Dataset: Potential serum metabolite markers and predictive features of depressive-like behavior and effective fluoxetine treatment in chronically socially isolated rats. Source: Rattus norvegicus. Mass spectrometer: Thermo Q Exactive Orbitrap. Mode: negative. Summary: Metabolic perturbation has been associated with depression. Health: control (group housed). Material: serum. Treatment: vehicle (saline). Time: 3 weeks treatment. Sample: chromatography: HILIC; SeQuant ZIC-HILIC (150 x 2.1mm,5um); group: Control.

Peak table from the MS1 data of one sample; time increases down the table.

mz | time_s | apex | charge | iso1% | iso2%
359.001 | 354 | 3.4e4 | - | - | -
205.072 | 354 | 3.3e4 | - | - | -
411.102 | 354 | 2.4e4 | - | - | -
69.009 | 354 | 2.1e4 | - | - | -
85.030 | 354 | 2.0e4 | - | - | -
203.057 | 354 | 1.9e4 | - | - | -
292.086 | 354 | 1.9e4 | - | - | -
118.017 | 354 | 1.6e4 | - | - | -
233.048 | 354 | 1.4e4 | - | - | -
188.046 | 354 | 1.2e4 | - | - | -
165.057 | 354 | 9.0e3 | - | - | -
161.023 | 354 | 8.8e3 | - | - | -
251.086 | 358 | 4.4e5 | 1 | 13 | -
86.000 | 358 | 2.8e5 | - | - | -
204.052 | 358 | 2.0e5 | - | - | -
287.063 | 358 | 1.3e5 | - | - | -
105.003 | 358 | 1.1e5 | - | - | -
261.073 | 358 | 6.1e4 | - | - | -
185.057 | 358 | 5.4e4 | - | - | -
745.503 | 358 | 2.7e4 | - | - | -
773.534 | 358 | 2.3e4 | - | - | -
108.047 | 358 | 1.6e4 | - | - | -
149.062 | 358 | 1.3e4 | - | - | -
168.031 | 358 | 1.3e4 | - | - | -
172.062 | 358 | 1.2e4 | - | - | -
579.391 | 358 | 1.2e4 | - | - | -
475.188 | 358 | 1.1e4 | - | - | -
144.047 | 361 | 2.8e5 | - | - | -
188.036 | 361 | 2.8e5 | - | - | -
280.078 | 361 | 1.6e5 | - | - | -
805.417 | 361 | 1.5e5 | 1 | 50 | -
190.073 | 361 | 6.4e4 | - | - | -
137.037 | 361 | 4.9e4 | - | - | -
332.073 | 361 | 4.5e4 | - | - | -
544.233 | 361 | 3.5e4 | - | - | -
205.036 | 361 | 3.4e4 | - | - | -
89.016 | 361 | 3.3e4 | - | - | -
61.986 | 361 | 3.1e4 | - | - | -
747.519 | 361 | 2.9e4 | - | - | -
173.094 | 361 | 2.0e4 | - | - | -
181.018 | 361 | 2.0e4 | - | - | -
244.968 | 361 | 1.2e4 | - | - | -
185.119 | 361 | 9.6e3 | - | - | -
301.056 | 364 | 3.5e5 | 1 | 19 | -
510.230 | 364 | 1.6e5 | 1 | 15 | -
347.098 | 364 | 1.2e5 | - | - | -
425.102 | 364 | 9.2e4 | - | - | -
362.153 | 364 | 7.6e4 | - | - | -
481.183 | 364 | 7.5e4 | - | - | -
456.041 | 364 | 4.4e4 | - | - | -
134.099 | 364 | 3.7e4 | - | - | -
454.044 | 364 | 3.6e4 | - | - | -
364.052 | 364 | 3.6e4 | - | - | -
350.128 | 364 | 2.6e4 | - | - | -
359.135 | 364 | 2.6e4 | - | - | -
199.073 | 364 | 2.5e4 | - | - | -
416.123 | 364 | 2.1e4 | - | - | -
601.265 | 364 | 1.7e4 | - | - | -
391.125 | 364 | 1.7e4 | - | - | -
107.025 | 364 | 1.4e4 | - | - | -
137.988 | 364 | 1.3e4 | - | - | -
420.169 | 364 | 1.2e4 | - | - | -
304.086 | 364 | 1.1e4 | - | - | -
155.953 | 364 | 1.1e4 | - | - | -
248.150 | 368 | 3.6e5 | 1 | 12 | -
328.117 | 368 | 2.7e5 | 1 | 14 | 28
299.157 | 368 | 2.7e5 | 1 | 6 | -
191.021 | 368 | 2.4e5 | - | - | -
280.086 | 368 | 2.1e5 | - | - | -
447.134 | 368 | 1.8e5 | - | - | -
152.109 | 368 | 1.4e5 | - | - | -
133.015 | 368 | 1.2e5 | - | - | -
468.172 | 368 | 1.1e5 | 1 | 19 | -
115.078 | 368 | 9.9e4 | - | - | -
375.112 | 368 | 9.3e4 | - | - | -
377.118 | 368 | 9.1e4 | 1 | 15 | -
592.305 | 368 | 8.2e4 | - | - | -
398.167 | 368 | 7.9e4 | - | - | -
594.204 | 368 | 7.8e4 | 1 | 30 | -
390.158 | 368 | 6.9e4 | 1 | 19 | -
130.088 | 368 | 5.5e4 | - | - | -
607.270 | 368 | 5.4e4 | - | - | -
140.109 | 368 | 5.0e4 | - | - | -
393.037 | 368 | 4.7e4 | - | - | -
392.065 | 368 | 3.8e4 | - | - | -
360.128 | 368 | 3.6e4 | - | - | -
179.116 | 368 | 3.4e4 | - | - | -
510.252 | 368 | 3.3e4 | - | - | -
527.155 | 368 | 3.3e4 | - | - | -
350.099 | 368 | 3.1e4 | - | - | -
406.153 | 368 | 3.0e4 | - | - | -
194.119 | 368 | 2.7e4 | - | - | -
309.044 | 368 | 2.4e4 | - | - | -
110.099 | 368 | 2.4e4 | - | - | -
412.183 | 368 | 2.3e4 | - | - | -
254.164 | 368 | 2.3e4 | - | - | -
433.068 | 368 | 1.8e4 | - | - | -
458.039 | 368 | 1.7e4 | - | - | -
294.156 | 368 | 1.6e4 | - | - | -
378.159 | 368 | 1.6e4 | - | - | -
